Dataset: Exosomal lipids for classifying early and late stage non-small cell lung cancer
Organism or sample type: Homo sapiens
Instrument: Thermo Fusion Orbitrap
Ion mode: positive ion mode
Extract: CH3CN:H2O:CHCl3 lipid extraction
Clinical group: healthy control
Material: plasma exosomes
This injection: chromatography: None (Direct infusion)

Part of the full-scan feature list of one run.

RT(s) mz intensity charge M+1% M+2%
52 907.772 1.2e5 - - -
74 877.805 6.6e5 - - -
90 368.425 4.7e5 1 28 -
90 340.394 5.8e4 - - -
90 397.271 3.8e4 - - -
90 367.376 3.3e4 - - -
90 925.762 3.1e4 - - -
90 884.776 3.1e4 - - -
90 533.341 3.0e4 - - -
95 877.805 7.0e5 - - -
95 909.787 4.4e4 - - -
95 853.805 3.1e4 - - -
101 664.603 3.1e4 - - -
117 877.805 6.7e5 - - -
117 907.772 1.1e5 - - -
117 378.900 4.6e4 - - -
117 736.857 3.7e4 - - -
117 288.922 3.4e4 - - -
117 341.361 3.3e4 - - -
128 1023.774 4.3e4 - - -
128 835.757 3.3e4 - - -
133 338.342 6.5e6 - - -
133 879.741 4.0e5 - - -
133 895.715 3.6e5 - - -
133 923.746 9.6e4 - - -
133 689.554 4.4e4 - - -
133 1215.747 4.2e4 - - -
133 891.684 4.0e4 - - -
133 312.362 3.6e4 - - -
133 945.731 3.2e4 - - -
133 894.755 3.0e4 - - -
138 338.238 4.8e4 - - -
138 638.608 4.5e4 - - -
138 612.181 4.1e4 - - -
138 692.480 3.9e4 - - -
138 497.343 3.9e4 - - -
138 376.319 3.0e4 - - -
149 464.150 2.9e4 - - -
154 666.836 3.7e4 - - -
160 539.162 3.7e4 - - -
165 879.741 4.1e5 - - -
165 737.167 4.5e4 - - -
165 218.920 3.3e4 - - -
165 368.883 3.1e4 - - -
165 805.155 2.8e4 - - -
165 218.139 2.8e4 - - -
171 848.770 5.1e5 - - -
171 900.814 3.9e4 - - -
171 663.855 3.4e4 - - -
171 629.862 3.4e4 - - -
171 899.746 3.3e4 - - -
171 692.625 3.1e4 - - -
171 528.393 3.0e4 - - -
176 1216.751 2.7e4 - - -
181 762.819 3.4e4 - - -
181 684.803 3.1e4 - - -
187 650.850 4.0e4 - - -
192 686.200 4.3e4 - - -
192 909.788 4.0e4 - - -
192 594.601 3.7e4 - - -
192 815.700 3.4e4 - - -
192 409.312 3.0e4 - - -
198 761.588 3.6e5 - - -
198 926.817 6.9e4 - - -
198 930.848 3.9e4 - - -
198 497.343 3.8e4 - - -
198 489.315 3.5e4 - - -
198 360.238 3.4e4 - - -
198 550.218 3.4e4 - - -
198 256.263 3.1e4 - - -
198 925.762 3.0e4 - - -
203 765.836 2.8e4 - - -
214 288.922 4.3e4 - - -
214 220.182 2.9e4 - - -
214 336.927 2.8e4 - - -
214 533.205 2.6e4 - - -
219 505.174 4.1e4 - - -
235 926.816 6.9e4 - - -
235 928.833 4.4e4 - - -
235 522.356 3.6e4 - - -
235 257.247 3.3e4 - - -
235 448.350 2.9e4 - - -
241 338.238 3.9e4 - - -
241 796.739 3.6e4 - - -
241 367.376 3.1e4 - - -
246 322.318 3.6e4 - - -
246 848.539 3.0e4 - - -
246 376.319 3.0e4 - - -
251 815.700 3.9e4 - - -
251 227.164 2.9e4 - - -
257 848.770 5.0e5 - - -
257 909.788 4.8e4 - - -
257 282.279 4.1e4 - - -
257 512.504 3.8e4 - - -
257 539.162 3.6e4 - - -
257 360.238 3.6e4 - - -
257 312.362 3.5e4 - - -
257 353.209 3.4e4 - - -
257 521.336 3.0e4 - - -
257 692.625 2.9e4 - - -
262 338.342 5.9e6 - - -
262 877.805 8.2e5 - - -
262 879.741 4.3e5 - - -
262 761.588 3.6e5 - - -
262 895.715 3.6e5 - - -
262 897.731 2.2e5 - - -
262 300.202 1.7e5 - - -
262 907.772 1.3e5 - - -
262 923.746 9.5e4 - - -
262 440.410 4.1e4 - - -
262 697.611 3.9e4 - - -
262 523.601 3.8e4 - - -
262 906.848 3.6e4 - - -
262 683.491 3.5e4 - - -
262 759.587 3.2e4 - - -
262 359.316 3.2e4 - - -
262 203.107 3.1e4 - - -
262 831.805 2.8e4 - - -
268 265.180 3.8e4 - - -
268 376.342 3.7e4 - - -
268 894.755 3.6e4 - - -
268 836.617 3.6e4 - - -
268 794.723 3.3e4 - - -
268 388.355 3.0e4 - - -
268 464.149 3.0e4 - - -
273 341.361 3.3e4 - - -
284 528.912 5.1e4 - - -
284 218.920 3.7e4 - - -
284 896.797 3.7e4 - - -
284 354.895 3.7e4 - - -
284 974.813 3.4e4 - - -
289 719.854 3.9e4 - - -
289 562.816 3.3e4 - - -
295 900.814 3.4e4 - - -
295 818.723 3.4e4 - - -
295 796.739 3.3e4 - - -
295 920.770 2.9e4 - - -
295 648.577 2.7e4 - - -
300 879.741 3.9e5 - - -
300 329.243 3.6e4 - - -
300 630.804 3.2e4 - - -
300 638.608 3.0e4 - - -
300 827.710 3.0e4 - - -
305 669.441 3.6e4 - - -
311 338.342 6.5e6 - - -
311 877.805 7.7e5 - - -
311 907.772 1.2e5 - - -
311 173.449 1.1e5 - - -
311 215.125 4.3e4 - - -
311 359.316 3.7e4 - - -
311 540.535 3.7e4 - - -
311 594.601 3.3e4 - - -
311 1210.812 3.2e4 - - -
311 207.138 3.1e4 - - -
316 906.848 4.1e4 - - -
316 909.787 3.8e4 - - -
316 852.713 3.6e4 - - -
316 185.117 3.2e4 - - -
316 277.216 3.1e4 - - -
316 745.643 3.1e4 - - -
327 777.123 4.5e4 - - -
327 548.828 3.7e4 - - -
332 521.336 3.9e4 - - -
332 697.849 3.4e4 - - -
332 920.770 3.0e4 - - -
338 879.741 3.7e5 - - -
338 907.772 1.2e5 - - -
338 668.870 4.4e4 - - -
338 339.348 3.5e4 - - -
338 1023.773 3.4e4 - - -
338 853.805 3.3e4 - - -
338 850.728 2.7e4 - - -
338 256.263 2.7e4 - - -
343 616.816 4.2e4 - - -
343 256.962 3.8e4 - - -
343 207.174 3.2e4 - - -
348 404.915 4.8e4 - - -
348 378.900 4.3e4 - - -
348 336.927 4.1e4 - - -
348 268.191 4.1e4 - - -
348 301.211 3.8e4 - - -
348 368.883 3.4e4 - - -
348 270.170 3.3e4 - - -
348 410.472 3.3e4 - - -
354 464.149 3.0e4 - - -
354 835.757 2.6e4 - - -
354 1216.750 2.5e4 - - -
359 378.296 2.9e4 - - -
370 796.622 3.5e4 - - -
370 692.625 2.9e4 - - -
370 218.139 2.7e4 - - -
381 255.159 4.6e4 - - -
381 440.410 3.8e4 - - -
381 902.830 3.4e4 - - -
386 761.588 3.1e5 - - -
386 300.202 2.3e5 - - -
386 923.746 9.7e4 - - -
386 853.805 3.4e4 - - -
397 879.741 3.9e5 - - -
397 897.731 2.1e5 - - -
